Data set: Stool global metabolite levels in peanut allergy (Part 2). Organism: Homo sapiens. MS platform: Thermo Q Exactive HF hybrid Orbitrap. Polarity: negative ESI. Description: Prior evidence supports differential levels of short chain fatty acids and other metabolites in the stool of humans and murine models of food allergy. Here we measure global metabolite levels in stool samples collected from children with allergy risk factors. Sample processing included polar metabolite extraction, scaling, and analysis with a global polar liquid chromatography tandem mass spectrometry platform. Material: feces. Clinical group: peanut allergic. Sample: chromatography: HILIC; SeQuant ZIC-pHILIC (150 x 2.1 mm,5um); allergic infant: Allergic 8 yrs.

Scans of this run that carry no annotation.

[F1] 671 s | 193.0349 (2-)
peak(59.013, 838)
peak(71.013, 429)
peak(72.992, 999)
peak(73.028, 320)
peak(85.029, 320)
peak(89.023, 212)
peak(95.013, 114)
peak(101.024, 384)
peak(103.003, 363)
peak(113.024, 870)
peak(121.028, 58)
peak(129.019, 55)
peak(131.034, 239)
peak(157.013, 59)
peak(193.035, 434)

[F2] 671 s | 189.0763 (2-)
peak(71.049, 51)
peak(99.080, 144)
peak(103.050, 545)
peak(127.076, 958)
peak(129.037, 47)
peak(145.086, 100)
peak(146.057, 208)
peak(171.066, 302)
peak(189.077, 999)

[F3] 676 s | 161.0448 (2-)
peak(57.034, 295)
peak(59.012, 100)
peak(71.013, 170)
peak(71.049, 148)
peak(85.028, 129)
peak(95.013, 41)
peak(99.044, 689)
peak(101.024, 165)
peak(113.024, 145)
peak(115.039, 107)
peak(117.054, 92)
peak(143.034, 999)
peak(161.045, 604)

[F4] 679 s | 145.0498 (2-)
peak(81.033, 64)
peak(83.049, 919)
peak(83.438, 47)
peak(91.671, 48)
peak(101.060, 999)
peak(107.871, 40)
peak(127.039, 46)
peak(145.050, 660)

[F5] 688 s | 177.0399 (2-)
peak(75.008, 999)
peak(87.008, 179)
peak(89.023, 139)
peak(101.023, 77)
peak(115.040, 76)
peak(119.034, 47)
peak(159.029, 170)
peak(177.040, 858)

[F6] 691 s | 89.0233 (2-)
peak(57.899, 9)
peak(58.933, 14)
peak(59.013, 15)
peak(65.135, 12)
peak(70.687, 11)
peak(70.754, 12)
peak(71.013, 16)
peak(73.472, 12)
peak(73.664, 14)
peak(73.668, 11)
peak(73.700, 15)
peak(73.726, 15)
peak(73.768, 12)
peak(73.790, 10)
peak(73.803, 10)
peak(73.829, 11)
peak(76.899, 11)
peak(76.957, 15)
peak(77.033, 12)
peak(77.051, 16)
peak(80.475, 11)
peak(80.508, 12)
peak(84.122, 10)
peak(86.360, 11)
peak(89.023, 999)
peak(95.112, 10)
peak(96.891, 12)
peak(101.863, 10)
peak(107.052, 11)

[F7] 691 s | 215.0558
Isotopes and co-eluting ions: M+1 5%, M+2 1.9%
peak(72.992, 52)
peak(97.065, 46)
peak(138.032, 118)
peak(153.055, 999)
peak(215.055, 171)

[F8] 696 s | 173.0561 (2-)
peak(83.060, 136)
peak(84.044, 93)
peak(85.076, 106)
peak(102.055, 102)
peak(111.055, 519)
peak(128.034, 999)
peak(129.066, 489)
peak(131.082, 99)
peak(146.045, 363)
peak(154.947, 54)
peak(155.046, 144)
peak(173.057, 482)

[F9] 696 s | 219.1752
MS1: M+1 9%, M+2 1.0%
peak(72.988, 6)
peak(72.993, 5)
peak(76.036, 5)
peak(77.941, 7)
peak(83.097, 5)
peak(87.008, 7)
peak(95.902, 5)
peak(133.907, 5)
peak(219.176, 999)

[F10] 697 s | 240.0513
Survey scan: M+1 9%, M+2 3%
peak(66.034, 136)
peak(71.013, 45)
peak(94.029, 350)
peak(115.003, 199)
peak(124.040, 999)
peak(196.061, 52)
peak(240.052, 203)

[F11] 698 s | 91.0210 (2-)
peak(59.966, 125)
peak(74.990, 999)
peak(75.961, 55)
peak(91.021, 186)
peak(93.000, 719)

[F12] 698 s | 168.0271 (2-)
peak(86.969, 12)
peak(98.024, 20)
peak(100.039, 244)
peak(140.032, 61)
peak(156.292, 12)
peak(168.027, 999)

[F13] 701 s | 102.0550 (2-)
peak(59.085, 16)
peak(70.060, 19)
peak(73.113, 18)
peak(76.352, 39)
peak(79.782, 26)
peak(83.224, 18)
peak(83.448, 33)
peak(83.454, 22)
peak(83.472, 26)
peak(86.356, 21)
peak(87.353, 23)
peak(87.374, 27)
peak(91.583, 27)
peak(91.589, 24)
peak(91.659, 28)
peak(96.110, 22)
peak(96.219, 39)
peak(96.226, 23)
peak(102.055, 999)
peak(111.880, 23)
peak(118.118, 20)

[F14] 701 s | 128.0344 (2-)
peak(50.290, 7)
peak(50.582, 7)
peak(51.884, 7)
peak(58.934, 8)
peak(69.991, 10)
peak(73.001, 9)
peak(76.100, 9)
peak(76.211, 12)
peak(76.231, 9)
peak(76.236, 10)
peak(79.636, 14)
peak(79.658, 9)
peak(79.676, 9)
peak(79.692, 9)
peak(82.029, 15)
peak(83.254, 8)
peak(83.292, 11)
peak(83.340, 9)
peak(87.212, 9)
peak(95.814, 8)
peak(100.897, 9)
peak(107.872, 15)
peak(128.035, 999)
peak(131.618, 7)
peak(148.200, 10)

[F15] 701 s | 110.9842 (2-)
peak(78.958, 999)
peak(110.984, 45)

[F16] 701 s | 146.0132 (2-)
peak(102.055, 999)
peak(128.035, 628)

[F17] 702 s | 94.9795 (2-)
peak(76.969, 999)
peak(94.980, 412)

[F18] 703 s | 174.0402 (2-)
peak(58.029, 297)
peak(59.013, 198)
peak(71.013, 60)
peak(88.039, 999)
peak(112.039, 83)
peak(114.019, 275)
peak(115.003, 175)
peak(129.038, 98)
peak(130.050, 457)
peak(147.048, 40)
peak(156.030, 104)
peak(174.040, 689)

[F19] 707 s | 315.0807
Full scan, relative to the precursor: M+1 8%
peak(102.055, 151)
peak(128.035, 124)
peak(146.045, 999)
peak(168.027, 259)
peak(315.081, 323)

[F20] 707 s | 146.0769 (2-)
peak(102.055, 999)
peak(128.034, 631)

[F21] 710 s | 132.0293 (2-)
peak(71.013, 141)
peak(88.039, 999)
peak(114.019, 87)
peak(115.003, 299)
peak(132.029, 620)

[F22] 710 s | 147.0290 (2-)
peak(57.034, 56)
peak(75.008, 103)
peak(85.028, 188)
peak(87.008, 349)
peak(89.023, 49)
peak(102.055, 261)
peak(103.059, 999)
peak(129.038, 758)
peak(147.029, 389)

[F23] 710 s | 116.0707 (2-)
peak(51.938, 21)
peak(60.040, 23)
peak(60.127, 24)
peak(64.412, 23)
peak(67.833, 26)
peak(70.689, 32)
peak(70.694, 27)
peak(70.749, 21)
peak(73.681, 23)
peak(73.730, 27)
peak(73.742, 22)
peak(73.798, 29)
peak(76.965, 38)
peak(76.970, 28)
peak(76.993, 31)
peak(77.038, 25)
peak(77.043, 29)
peak(77.942, 33)
peak(80.424, 25)
peak(80.429, 26)
peak(80.453, 30)
peak(80.474, 26)
peak(80.501, 35)
peak(84.116, 24)
peak(84.121, 36)
peak(84.186, 34)
peak(84.204, 23)
peak(84.211, 28)
peak(88.079, 24)
peak(92.340, 24)
peak(96.221, 25)
peak(96.977, 26)
peak(107.013, 21)
peak(112.767, 28)
peak(116.071, 999)
peak(133.888, 40)

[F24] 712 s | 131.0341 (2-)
peak(69.033, 71)
peak(87.044, 999)
peak(131.034, 316)

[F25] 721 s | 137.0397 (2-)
peak(74.023, 90)
peak(86.365, 40)
peak(92.047, 999)
peak(93.033, 41)
peak(119.016, 314)
peak(119.028, 79)
peak(137.040, 647)

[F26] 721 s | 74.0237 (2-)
peak(74.024, 999)
peak(76.116, 6)
peak(76.121, 7)
peak(76.200, 5)
peak(76.206, 6)
peak(79.634, 6)
peak(83.194, 7)
peak(83.199, 6)
peak(83.234, 5)
peak(86.366, 7)
peak(87.109, 5)
peak(91.403, 5)
peak(91.410, 5)

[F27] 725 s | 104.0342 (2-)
peak(72.008, 742)
peak(74.024, 999)
peak(104.034, 661)

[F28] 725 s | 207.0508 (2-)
peak(71.013, 212)
peak(115.003, 999)
peak(145.050, 47)
peak(207.051, 464)

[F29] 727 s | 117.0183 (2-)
peak(71.049, 42)
peak(73.028, 999)
peak(117.019, 173)

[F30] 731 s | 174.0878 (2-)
peak(128.035, 132)
peak(130.050, 78)
peak(131.082, 999)
peak(156.030, 45)
